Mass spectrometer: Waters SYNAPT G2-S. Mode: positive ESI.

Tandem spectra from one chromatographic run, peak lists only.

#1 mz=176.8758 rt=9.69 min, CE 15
108.0807 (97), 123.0436 (52), 164.0392 (100)

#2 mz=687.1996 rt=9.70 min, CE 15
147.0658 (51), 149.0462 (30), 221.0819 (54), 222.0853 (41), 267.0052 (37), 281.0493 (35), 341.0140 (31), 342.0146 (57), 343.0159 (100), 431.0831 (35)

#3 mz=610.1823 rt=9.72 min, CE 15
155.0829 (19), 221.0852 (48), 266.9974 (44), 268.0023 (21), 268.9998 (20), 281.0534 (31), 355.0714 (100), 356.0691 (48), 357.0656 (20), 400.9876 (22)

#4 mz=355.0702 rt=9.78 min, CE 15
187.0532 (54), 210.9292 (54), 227.9372 (75), 235.1453 (58), 250.9657 (54), 252.9631 (53), 266.9979 (83), 294.1314 (51), 299.7270 (100), 339.1930 (85)

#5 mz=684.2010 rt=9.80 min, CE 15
147.0647 (16), 207.0330 (23), 221.0847 (39), 267.0000 (40), 324.9876 (17), 341.0177 (100), 342.0210 (19), 355.0695 (36), 429.0869 (38), 430.0867 (18)

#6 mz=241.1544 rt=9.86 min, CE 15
140.0863 (21), 142.9594 (16), 151.0549 (32), 159.0890 (18), 168.1004 (19), 188.0991 (16), 191.0035 (30), 196.0992 (29), 197.0741 (15), 241.1540 (100)

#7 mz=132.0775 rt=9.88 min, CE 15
105.0438 (75), 105.8816 (100), 105.9437 (43), 105.9486 (56), 112.0467 (44), 117.8717 (44), 118.1206 (50), 129.0500 (77), 129.9123 (31), 132.0785 (63)

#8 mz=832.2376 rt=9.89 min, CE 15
221.0843 (50), 266.9999 (31), 281.0491 (35), 281.0555 (21), 282.0512 (23), 341.0171 (30), 355.0688 (100), 356.0663 (22), 356.0730 (14), 357.0663 (20)

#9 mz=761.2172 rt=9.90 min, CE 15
147.0666 (44), 281.0515 (100), 282.0535 (62), 283.0461 (48), 341.0138 (38), 342.0220 (35), 343.0146 (35), 343.0235 (25), 505.1060 (34), 761.2207 (25)

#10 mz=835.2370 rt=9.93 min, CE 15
147.0650 (42), 207.0298 (40), 221.0851 (64), 281.0521 (81), 282.0503 (44), 283.0496 (73), 355.0723 (81), 356.0693 (57), 357.0681 (100), 358.0684 (39)

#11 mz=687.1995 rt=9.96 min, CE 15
207.0325 (58), 222.0852 (45), 341.0179 (91), 342.0185 (75), 343.0183 (100), 357.0658 (61), 357.0756 (41), 429.0883 (34), 431.0778 (39), 431.0906 (35)

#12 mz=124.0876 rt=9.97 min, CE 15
124.0880 (100)

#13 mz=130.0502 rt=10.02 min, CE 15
122.5033 (44), 130.0515 (100)

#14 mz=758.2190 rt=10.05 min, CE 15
147.0655 (20), 221.0845 (31), 266.9999 (17), 281.0508 (100), 282.0504 (29), 326.9642 (16), 341.0168 (45), 355.0681 (16), 415.0361 (16), 503.1075 (15)

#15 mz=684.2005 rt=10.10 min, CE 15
147.0653 (17), 207.0326 (38), 221.0846 (36), 266.9985 (26), 281.0504 (20), 341.0174 (100), 342.0172 (27), 355.0696 (31), 400.9854 (17), 429.0883 (40)

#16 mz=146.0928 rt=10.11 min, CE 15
102.0550 (83), 105.2680 (100), 123.2688 (61)

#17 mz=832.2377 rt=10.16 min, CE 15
207.0346 (12), 221.0843 (42), 266.9984 (30), 281.0509 (69), 282.0497 (22), 341.0206 (24), 355.0691 (100), 356.0681 (36), 357.0677 (17), 415.0354 (12)

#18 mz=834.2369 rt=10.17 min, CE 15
207.0305 (32), 221.0838 (46), 266.9991 (35), 281.0518 (86), 282.0517 (53), 283.0501 (28), 355.0682 (100), 356.0703 (53), 357.0690 (46), 834.2370 (28)

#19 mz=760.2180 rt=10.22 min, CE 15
147.0663 (24), 208.0329 (17), 221.0839 (26), 281.0504 (100), 282.0503 (43), 283.0493 (34), 341.0154 (20), 342.0169 (36), 343.0139 (24), 430.0867 (19)

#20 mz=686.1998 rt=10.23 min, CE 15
147.0658 (34), 221.0842 (25), 281.0516 (23), 341.0170 (100), 342.0179 (70), 343.0146 (71), 355.0663 (47), 357.0690 (19), 429.0908 (27), 431.0813 (30)

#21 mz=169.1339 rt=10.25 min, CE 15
101.0822 (100), 109.0779 (51), 111.0686 (28), 111.0973 (51), 126.0439 (22), 169.1306 (28)

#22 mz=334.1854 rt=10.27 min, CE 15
105.0508 (7), 109.0653 (100), 110.0661 (11), 111.0427 (7), 137.0610 (54), 144.1036 (22), 155.0675 (16), 276.9693 (9), 325.0072 (7), 334.1841 (56)

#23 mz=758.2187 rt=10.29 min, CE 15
147.0668 (38), 207.0336 (24), 221.0854 (24), 281.0511 (100), 282.0511 (27), 326.9642 (16), 341.0158 (52), 355.0719 (15), 415.0346 (19), 429.0869 (18)

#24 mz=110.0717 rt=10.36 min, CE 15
101.1685 (83), 110.0693 (100)

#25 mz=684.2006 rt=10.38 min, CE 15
207.0322 (31), 221.0829 (49), 266.9990 (24), 281.0496 (20), 341.0121 (36), 341.0186 (100), 342.0217 (33), 355.0672 (48), 429.0888 (56), 430.0879 (21)

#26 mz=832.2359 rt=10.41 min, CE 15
147.0663 (17), 207.0326 (17), 221.0850 (42), 266.9985 (29), 281.0504 (71), 282.0519 (21), 341.0172 (30), 355.0692 (100), 356.0702 (26), 357.0687 (14)

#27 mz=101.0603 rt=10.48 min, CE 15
100.4585 (61), 101.2773 (100), 101.2936 (45)

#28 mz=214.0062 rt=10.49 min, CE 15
107.0729 (38), 118.9261 (36), 118.9941 (26), 136.0823 (66), 159.1026 (64), 161.1366 (40), 172.9978 (50), 175.0953 (28), 199.0876 (28), 214.0088 (100)

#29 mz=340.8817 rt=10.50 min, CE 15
128.9541 (100), 129.9595 (4), 211.9132 (4), 232.0671 (3), 257.1756 (5), 260.0308 (3), 296.2947 (5), 325.9945 (3), 326.9547 (3), 326.9676 (7)

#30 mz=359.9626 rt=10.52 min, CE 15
112.9612 (29), 128.9532 (100), 129.1334 (16), 214.0063 (21), 268.3000 (78), 268.3058 (25), 314.2002 (17), 316.2683 (17), 326.9658 (52), 327.9612 (25)
